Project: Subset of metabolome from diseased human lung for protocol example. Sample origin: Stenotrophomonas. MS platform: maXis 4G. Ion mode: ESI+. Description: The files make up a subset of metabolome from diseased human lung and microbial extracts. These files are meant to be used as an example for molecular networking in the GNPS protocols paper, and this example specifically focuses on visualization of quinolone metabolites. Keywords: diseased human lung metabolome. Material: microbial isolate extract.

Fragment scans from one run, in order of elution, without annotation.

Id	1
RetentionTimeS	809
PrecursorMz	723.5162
mz | relative abundance [%]
---: | ---:
95.086 | 4
109.100 | 6
111.117 | 4
123.118 | 5
137.131 | 6
165.176 | 2
225.223 | 3
239.237 | 5
299.261 | 10
300.264 | 2
313.275 | 5
523.473 | 3
535.475 | 5
536.474 | 5
537.487 | 100
538.492 | 25
551.502 | 11
552.505 | 3
720.455 | 3
721.457 | 2

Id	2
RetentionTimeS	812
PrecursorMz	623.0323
mz | relative abundance [%]
---: | ---:
137.133 | 8
393.980 | 9
477.992 | 8
495.439 | 100
496.443 | 48
497.447 | 7
509.455 | 7
540.009 | 24
619.502 | 5
623.031 | 39

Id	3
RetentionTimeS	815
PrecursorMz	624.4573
mz | relative abundance [%]
---: | ---:
109.101 | 4
123.121 | 4
169.025 | 7
269.945 | 6
271.227 | 4
289.947 | 5
309.955 | 7
331.957 | 5
353.949 | 5
413.985 | 5
457.988 | 4
475.988 | 9
495.440 | 90
496.444 | 26
497.453 | 10
510.460 | 7
540.014 | 14
558.016 | 6
622.028 | 100

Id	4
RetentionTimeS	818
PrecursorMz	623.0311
mz | relative abundance [%]
---: | ---:
393.975 | 10
413.983 | 7
439.203 | 6
477.987 | 12
495.267 | 16
495.440 | 100
496.443 | 54
497.445 | 8
509.453 | 7
540.005 | 27
558.017 | 8
607.390 | 14
608.399 | 7
623.030 | 39

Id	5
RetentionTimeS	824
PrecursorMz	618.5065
mz | relative abundance [%]
---: | ---:
269.936 | 74
299.261 | 83
475.994 | 57
477.984 | 98
494.004 | 44
540.003 | 100
558.010 | 54

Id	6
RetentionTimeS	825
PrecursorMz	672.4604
mz | relative abundance [%]
---: | ---:
109.099 | 8
237.218 | 8
268.267 | 5
299.260 | 6
311.259 | 9
535.472 | 100
547.471 | 32

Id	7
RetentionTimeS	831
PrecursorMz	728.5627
mz | relative abundance [%]
---: | ---:
195.002 | 6
239.237 | 8
299.260 | 7
313.274 | 5
523.473 | 5
524.457 | 6
537.485 | 100
538.488 | 44
539.496 | 15

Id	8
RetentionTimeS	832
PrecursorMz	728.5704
mz | relative abundance [%]
---: | ---:
123.122 | 8
195.002 | 6
197.083 | 5
239.243 | 7
313.279 | 6
537.486 | 100
538.490 | 50
539.494 | 12
540.490 | 5

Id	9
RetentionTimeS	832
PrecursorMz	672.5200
mz | relative abundance [%]
---: | ---:
137.135 | 4
237.220 | 8
268.263 | 4
299.263 | 5
311.260 | 4
372.257 | 7
412.289 | 5
535.473 | 100
536.482 | 5
547.470 | 23
654.514 | 4

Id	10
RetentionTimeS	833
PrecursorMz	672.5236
mz | relative abundance [%]
---: | ---:
109.100 | 5
121.103 | 6
149.130 | 5
184.072 | 6
268.267 | 5
280.263 | 5
311.259 | 5
372.257 | 7
535.470 | 100
536.473 | 4
547.471 | 30
669.455 | 6
670.446 | 6

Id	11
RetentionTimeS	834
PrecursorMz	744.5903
mz | relative abundance [%]
---: | ---:
95.084 | 6
109.100 | 8
121.102 | 7
135.120 | 8
149.130 | 8
163.149 | 7
177.164 | 7
181.086 | 9
195.004 | 22
197.081 | 100
198.083 | 8
203.110 | 10
203.182 | 6
205.090 | 7
219.103 | 6
231.104 | 8
237.113 | 6
247.127 | 5
252.131 | 6
263.129 | 9
289.154 | 7
409.384 | 7
477.442 | 6
551.504 | 46
552.506 | 56
553.511 | 14
727.570 | 6
728.560 | 14

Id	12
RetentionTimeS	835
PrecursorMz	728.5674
mz | relative abundance [%]
---: | ---:
95.090 | 6
123.121 | 11
313.275 | 9
537.487 | 100
538.492 | 34
539.493 | 9
553.501 | 6

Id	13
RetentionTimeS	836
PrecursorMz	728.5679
mz | relative abundance [%]
---: | ---:
109.103 | 6
239.238 | 5
300.262 | 5
313.277 | 7
524.476 | 6
537.486 | 100
538.490 | 50
539.493 | 16

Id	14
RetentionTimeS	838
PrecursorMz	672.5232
mz | relative abundance [%]
---: | ---:
123.116 | 5
237.225 | 7
311.263 | 6
373.262 | 5
412.291 | 6
535.472 | 100
536.472 | 5
547.470 | 27
670.450 | 6

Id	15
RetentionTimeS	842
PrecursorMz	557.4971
mz | relative abundance [%]
---: | ---:
135.113 | 6
297.243 | 45
298.247 | 8
299.258 | 39
300.261 | 12
521.456 | 100
522.460 | 38
523.464 | 9
524.469 | 5

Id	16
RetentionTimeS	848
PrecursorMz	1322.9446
mz | relative abundance [%]
---: | ---:
523.472 | 100
524.474 | 18
535.470 | 11
664.490 | 22
665.500 | 4
676.477 | 6

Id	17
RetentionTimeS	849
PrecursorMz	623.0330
mz | relative abundance [%]
---: | ---:
245.937 | 25
291.940 | 24
373.968 | 31
391.977 | 24
393.970 | 33
413.973 | 29
455.993 | 29
457.984 | 31
475.993 | 43
477.991 | 40
495.443 | 67
509.455 | 34
540.007 | 85
558.013 | 57
623.034 | 100

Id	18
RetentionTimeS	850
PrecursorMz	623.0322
mz | relative abundance [%]
---: | ---:
393.972 | 18
415.964 | 12
455.980 | 17
478.002 | 19
495.440 | 50
496.438 | 30
510.462 | 21
540.006 | 49
558.012 | 14
623.032 | 100

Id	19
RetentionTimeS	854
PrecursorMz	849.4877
mz | relative abundance [%]
---: | ---:
109.103 | 7
155.010 | 7
225.221 | 7
285.248 | 8
299.258 | 83
300.261 | 21
521.457 | 6
523.471 | 100
524.472 | 31
525.476 | 8
526.482 | 5
607.265 | 5
831.475 | 6
849.482 | 10

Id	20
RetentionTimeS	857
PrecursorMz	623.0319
mz | relative abundance [%]
---: | ---:
245.937 | 13
267.938 | 10
287.946 | 11
331.954 | 26
349.968 | 12
351.964 | 21
353.960 | 10
393.969 | 31
395.961 | 17
413.976 | 27
415.969 | 16
455.990 | 19
475.993 | 41
477.991 | 45
509.458 | 10
540.009 | 74
558.021 | 43
623.031 | 100

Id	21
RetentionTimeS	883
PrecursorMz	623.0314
mz | relative abundance [%]
---: | ---:
125.990 | 13
269.935 | 10
274.934 | 9
287.949 | 13
288.930 | 9
289.943 | 18
290.930 | 15
291.938 | 9
309.950 | 16
331.955 | 27
333.947 | 9
349.963 | 9
351.961 | 21
353.957 | 11
393.969 | 32
395.966 | 14
413.978 | 32
415.975 | 28
455.987 | 43
457.981 | 16
475.994 | 38
477.988 | 48
478.986 | 11
540.006 | 92
541.008 | 13
558.016 | 45
559.019 | 11
623.032 | 100

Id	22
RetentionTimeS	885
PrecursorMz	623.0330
mz | relative abundance [%]
---: | ---:
186.963 | 9
204.975 | 9
254.927 | 9
269.936 | 13
289.944 | 16
290.928 | 12
291.936 | 9
309.951 | 17
311.947 | 8
329.960 | 11
331.954 | 22
333.948 | 13
351.963 | 20
371.967 | 8
391.973 | 11
393.969 | 44
395.968 | 13
413.977 | 20
415.973 | 17
455.987 | 31
456.994 | 10
457.985 | 13
475.993 | 30
477.988 | 47
540.006 | 96
541.006 | 14
558.017 | 33
623.032 | 100

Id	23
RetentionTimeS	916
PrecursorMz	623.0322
mz | relative abundance [%]
---: | ---:
227.931 | 13
245.940 | 12
269.932 | 16
287.950 | 13
289.941 | 10
290.923 | 16
291.939 | 12
311.947 | 13
329.959 | 13
331.954 | 27
333.947 | 12
351.961 | 17
353.956 | 10
373.969 | 14
393.970 | 24
394.976 | 12
395.963 | 11
413.976 | 23
415.971 | 18
455.987 | 30
457.989 | 20
475.992 | 37
477.990 | 47
478.988 | 9
540.007 | 100
558.017 | 40
559.026 | 18
623.032 | 86

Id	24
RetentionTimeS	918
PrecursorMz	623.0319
mz | relative abundance [%]
---: | ---:
206.971 | 8
246.924 | 11
248.918 | 8
267.938 | 9
269.934 | 11
289.944 | 12
290.923 | 9
291.941 | 9
311.949 | 13
329.958 | 16
331.955 | 32
336.948 | 8
349.964 | 16
351.961 | 22
353.957 | 13
393.970 | 22
395.962 | 11
413.974 | 25
415.974 | 20
416.962 | 10
433.983 | 13
435.990 | 8
455.986 | 29
475.991 | 25
477.990 | 44
540.006 | 91
558.015 | 41
623.032 | 100

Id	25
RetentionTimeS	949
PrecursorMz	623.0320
mz | relative abundance [%]
---: | ---:
267.943 | 24
274.934 | 13
289.945 | 17
291.936 | 16
329.956 | 16
331.956 | 32
333.948 | 13
349.964 | 14
351.960 | 11
391.975 | 12
393.970 | 36
411.984 | 19
413.981 | 18
415.975 | 20
455.992 | 41
476.001 | 25
477.987 | 30
509.465 | 12
540.005 | 94
558.015 | 27
623.032 | 100

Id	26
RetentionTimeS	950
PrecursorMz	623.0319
mz | relative abundance [%]
---: | ---:
204.973 | 12
245.938 | 12
269.938 | 8
289.943 | 17
290.933 | 10
291.938 | 9
292.923 | 11
329.964 | 12
331.954 | 22
333.951 | 15
351.960 | 17
353.955 | 10
371.968 | 11
391.974 | 11
393.971 | 26
413.979 | 19
415.974 | 14
455.987 | 14
457.984 | 12
475.995 | 27
477.990 | 30
495.437 | 11
540.003 | 100
541.008 | 14
558.012 | 38
623.031 | 75

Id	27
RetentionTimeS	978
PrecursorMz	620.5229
mz | relative abundance [%]
---: | ---:
269.230 | 13
289.940 | 20
291.932 | 15
299.258 | 26
300.262 | 14
331.956 | 19
333.949 | 14
336.960 | 14
351.956 | 15
353.949 | 15
413.974 | 20
415.978 | 29
455.986 | 31
475.998 | 32
477.990 | 23
540.004 | 100
541.011 | 17
558.017 | 40
585.484 | 14

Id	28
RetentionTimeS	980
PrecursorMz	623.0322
mz | relative abundance [%]
---: | ---:
168.004 | 11
247.933 | 13
269.937 | 11
289.943 | 15
291.000 | 11
292.929 | 12
299.263 | 11
311.952 | 18
331.956 | 13
336.946 | 16
349.968 | 13
351.960 | 21
393.970 | 32
413.979 | 24
415.972 | 12
455.985 | 13
457.982 | 14
475.994 | 30
477.990 | 36
540.006 | 74
541.017 | 16
558.018 | 36
585.490 | 14
623.031 | 100

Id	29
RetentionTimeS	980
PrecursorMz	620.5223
mz | relative abundance [%]
---: | ---:
199.152 | 23
287.243 | 21
287.954 | 39
289.943 | 22
299.258 | 34
331.954 | 26
336.951 | 22
351.963 | 50
393.975 | 63
413.976 | 22
455.988 | 43
475.995 | 41
477.991 | 59
540.006 | 100
558.018 | 52
559.010 | 25
585.483 | 51

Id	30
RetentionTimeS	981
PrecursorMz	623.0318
mz | relative abundance [%]
---: | ---:
289.947 | 16
290.933 | 25
299.261 | 20
331.958 | 40
333.952 | 24
351.963 | 24
353.952 | 26
371.967 | 21
373.965 | 23
393.974 | 34
413.979 | 38
415.973 | 23
416.962 | 17
455.988 | 49
457.980 | 23
475.995 | 49
477.989 | 50
540.008 | 86
541.006 | 25
547.464 | 21
558.019 | 37
586.489 | 19
623.033 | 100
